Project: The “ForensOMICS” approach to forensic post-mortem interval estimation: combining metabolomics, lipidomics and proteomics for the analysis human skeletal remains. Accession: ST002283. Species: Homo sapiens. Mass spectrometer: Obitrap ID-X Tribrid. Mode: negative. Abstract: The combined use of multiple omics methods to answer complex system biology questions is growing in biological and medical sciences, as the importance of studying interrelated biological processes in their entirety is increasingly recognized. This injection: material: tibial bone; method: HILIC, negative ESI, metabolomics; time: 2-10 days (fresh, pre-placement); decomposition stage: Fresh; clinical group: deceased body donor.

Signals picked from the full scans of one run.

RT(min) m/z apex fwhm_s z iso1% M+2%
1.24 726.384 4.9e4 10 1 53 -
1.45 368.081 2.1e5 10 1 21 -
1.45 417.284 5.4e4 8 - - -
1.48 405.266 2.3e5 9 1 27 -
1.48 416.282 2.2e5 8 - - -
1.48 421.297 1.4e5 8 1 27 -
1.48 691.534 1.2e5 7 1 53 19
1.48 377.299 5.3e4 7 - - -
1.48 730.436 4.8e4 7 1 54 33
1.48 600.373 4.8e4 7 1 43 -
1.48 451.308 4.4e4 8 - - -
1.48 625.448 4.3e4 7 1 51 -
1.49 403.286 2.1e5 6 1 28 -
1.49 616.350 2.1e5 7 1 50 18
1.49 569.334 1.0e5 7 1 38 15
1.49 511.173 7.9e4 8 1 38 -
1.49 420.321 5.8e4 7 - - -
1.49 377.243 5.0e4 8 - - -
1.49 421.278 4.8e4 8 1 22 -
1.49 641.373 4.1e4 6 1 47 -
1.50 405.302 9.0e4 8 1 25 -
1.50 377.248 4.5e4 4 - - -
1.50 763.573 4.4e4 7 1 64 -
1.51 438.287 7.3e4 9 - - -
1.51 675.387 5.9e4 12 1 61 -
1.51 561.301 5.7e4 9 1 52 -
1.52 633.340 5.9e4 5 1 44 -
1.53 371.155 5.4e4 5 - - -
1.53 1125.525 3.9e4 4 - - -
1.54 473.253 1.6e5 5 1 25 -
1.54 407.167 8.2e4 6 - - -
1.54 1132.516 3.9e4 6 - - -
1.55 1115.514 4.9e4 6 2 70 -
1.56 518.300 1.1e5 7 - - -
1.56 487.305 7.0e4 7 - - -
1.56 425.202 4.9e4 4 - - -
1.57 355.111 1.3e5 4 - - -
1.57 447.264 1.0e5 6 - - -
1.57 431.226 6.7e4 6 - - -
1.57 949.444 6.5e4 3 - - -
